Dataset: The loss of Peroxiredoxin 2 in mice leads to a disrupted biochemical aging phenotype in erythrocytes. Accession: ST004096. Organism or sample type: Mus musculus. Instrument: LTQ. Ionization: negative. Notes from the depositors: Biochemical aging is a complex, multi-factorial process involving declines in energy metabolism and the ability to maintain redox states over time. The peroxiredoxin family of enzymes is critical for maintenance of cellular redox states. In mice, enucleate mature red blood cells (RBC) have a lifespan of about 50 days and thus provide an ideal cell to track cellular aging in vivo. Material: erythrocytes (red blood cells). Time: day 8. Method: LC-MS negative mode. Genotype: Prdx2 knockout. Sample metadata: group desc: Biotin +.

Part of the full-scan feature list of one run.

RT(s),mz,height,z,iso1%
273,366.5,1.0e3,-,-
273,578.0,2.4e3,1,37
273,468.7,1.8e3,-,-
273,298.3,1.4e3,-,-
273,446.0,1.2e3,-,-
273,302.2,1.1e3,-,-
273,355.0,9.9e2,-,-
273,234.1,9.8e2,-,-
273,530.4,9.6e2,-,-
273,380.5,9.3e2,-,-
274,436.7,2.2e3,-,-
274,301.1,1.8e3,-,-
274,406.7,1.7e3,-,-
274,408.7,1.4e3,-,-
274,496.9,1.3e3,-,-
274,338.9,1.3e3,-,-
274,434.6,1.0e3,-,-
274,327.2,2.9e3,-,-
274,367.5,1.9e3,-,-
274,439.9,1.7e3,-,-
274,515.1,1.6e3,-,-
274,423.9,1.2e3,-,-
274,454.9,9.3e2,-,-
274,469.3,9.2e2,-,-
275,174.3,9.5e3,-,-
275,373.6,1.5e3,-,-
275,546.2,1.3e3,-,-
275,350.0,1.2e3,-,-
275,414.4,9.1e2,-,-
275,524.4,2.0e3,-,-
275,429.6,1.5e3,-,-
275,433.9,1.4e3,-,-
275,340.1,1.2e3,-,-
275,602.3,1.2e3,-,-
275,564.5,1.1e3,-,-
275,473.5,1.1e3,-,-
275,417.6,2.4e3,-,-
275,456.2,2.0e3,-,-
275,567.9,1.2e3,-,-
275,348.7,1.1e3,-,-
275,442.5,1.1e3,-,-
275,424.8,1.1e3,-,-
275,518.4,1.0e3,-,-
276,311.2,4.2e3,-,-
276,502.0,1.5e3,-,-
276,459.1,1.2e3,-,-
276,400.2,1.0e3,-,-
276,491.0,1.0e3,-,-
276,638.4,9.2e2,-,-
276,239.2,3.9e3,-,-
276,476.4,1.6e3,1,47
276,395.6,1.3e3,-,-
276,303.8,1.1e3,-,-
276,540.2,1.1e3,-,-
276,507.0,1.1e3,-,-
276,438.7,1.0e3,-,-
277,212.2,4.7e3,-,-
277,235.1,1.6e3,-,-
277,385.8,1.4e3,-,-
277,252.3,1.2e3,-,-
277,381.2,1.1e3,-,-
277,430.8,1.0e3,-,-
277,382.6,9.4e2,-,-
277,262.2,3.1e3,-,-
277,373.0,1.4e3,-,-
277,455.5,1.3e3,-,-
277,274.4,1.2e3,-,-
277,323.2,1.1e3,-,-
277,514.3,9.4e2,-,-
278,429.2,1.4e3,-,-
278,858.9,1.4e3,1,56
278,413.7,1.4e3,-,-
278,325.1,1.5e3,-,-
278,387.5,1.5e3,-,-
278,471.6,1.4e3,-,-
278,406.6,1.4e3,-,-
278,564.6,1.3e3,-,-
278,378.5,1.2e3,-,-
278,623.8,1.2e3,-,-
278,521.9,9.1e2,-,-
279,246.1,2.7e3,-,-
279,405.5,2.2e3,-,-
279,370.9,1.7e3,-,-
279,423.7,1.3e3,-,-
279,479.4,1.3e3,-,-
279,308.5,1.2e3,-,-
279,549.4,1.1e3,-,-
279,712.0,1.1e3,-,-
279,329.3,3.2e3,-,-
279,265.3,2.9e3,-,-
279,588.1,2.3e3,-,-
279,586.9,2.2e3,-,-
279,460.6,2.0e3,-,-
279,398.9,2.0e3,-,-
279,315.1,1.7e3,-,-
279,354.4,1.4e3,-,-
279,504.9,1.1e3,-,-
279,457.9,1.0e3,-,-
280,376.9,6.9e3,1,27
280,344.8,1.7e3,-,-
280,482.3,1.6e3,-,-
280,566.5,1.4e3,-,-
280,510.6,1.3e3,-,-
280,370.1,1.2e3,-,-
280,363.0,1.2e3,-,-
280,586.2,1.1e3,-,-
280,568.6,1.0e3,-,-
280,431.2,9.9e2,-,-
280,478.2,9.1e2,-,-
280,272.5,2.2e3,-,-
280,398.5,1.7e3,-,-
280,673.1,1.5e3,-,-
280,466.8,1.3e3,-,-
280,497.9,1.3e3,-,-
280,483.2,1.2e3,-,-
280,336.9,1.1e3,-,-
280,622.4,1.0e3,-,-
280,421.1,9.9e2,-,-
280,266.4,5.7e3,-,-
280,300.4,1.5e3,-,-
280,414.9,1.2e3,-,-
280,565.6,1.1e3,-,-
280,523.0,1.1e3,-,-
280,683.4,9.7e2,-,-
280,675.5,9.2e2,-,-
281,264.4,2.2e3,-,-
281,140.2,1.5e3,-,-
281,365.4,1.3e3,-,-
281,501.5,1.2e3,-,-
281,353.5,1.2e3,-,-
281,346.2,1.2e3,-,-
281,428.8,1.2e3,-,-
281,588.5,1.1e3,-,-
281,535.1,1.0e3,-,-
281,558.7,1.0e3,-,-
281,288.9,7.0e3,1,17
281,432.3,1.8e3,-,-
281,556.2,1.4e3,1,53
281,423.2,1.3e3,-,-
281,474.2,1.1e3,-,-
281,303.9,1.1e3,-,-
281,579.7,1.0e3,-,-
281,404.6,9.2e2,-,-
282,418.7,3.3e3,-,-
282,286.7,2.8e3,-,-
282,273.0,2.1e3,-,-
282,576.7,1.6e3,-,-
282,365.8,1.5e3,-,-
282,413.7,1.4e3,-,-
282,543.2,1.1e3,-,-
282,572.4,1.0e3,-,-
282,418.4,6.0e3,-,-
282,325.2,1.6e3,-,-
282,438.8,1.1e3,-,-
282,448.2,9.5e2,-,-
283,524.1,7.4e3,1,35
283,504.3,2.3e3,1,30
283,249.1,2.1e3,-,-
283,247.0,2.0e3,-,-
283,384.9,1.7e3,-,-
283,370.5,1.5e3,-,-
283,415.8,1.5e3,-,-
283,399.3,1.3e3,-,-
283,522.6,1.1e3,-,-
283,465.8,1.0e3,-,-
283,607.4,1.0e3,-,-
283,330.6,4.4e3,-,-
283,375.0,4.1e3,-,-
283,228.2,3.4e3,-,-
283,270.3,2.3e3,-,-
283,546.1,1.8e3,-,-
283,310.5,1.4e3,-,-
283,477.4,1.3e3,-,-
283,326.2,1.1e3,-,-
283,388.6,1.1e3,-,-
283,666.1,1.1e3,-,-
283,544.1,1.1e3,-,-
283,268.3,9.6e2,-,-
283,593.3,9.4e2,-,-
283,468.0,9.0e2,-,-
284,407.9,1.7e3,-,-
284,520.2,1.2e3,-,-
284,342.1,9.5e2,-,-
284,451.0,9.4e2,-,-
284,400.9,3.6e3,-,-
284,474.9,1.5e3,-,-
284,385.6,1.2e3,-,-
284,650.4,9.1e2,-,-
284,619.8,9.1e2,-,-
285,271.3,4.9e3,-,-
285,417.9,4.0e3,-,-
285,489.4,1.8e3,-,-
285,371.4,1.6e3,-,-
285,454.4,1.6e3,-,-
285,373.5,1.4e3,-,-
285,628.7,1.4e3,-,-
285,442.8,1.2e3,-,-
285,560.4,1.2e3,-,-
285,431.8,1.2e3,-,-
285,397.6,1.1e3,-,-
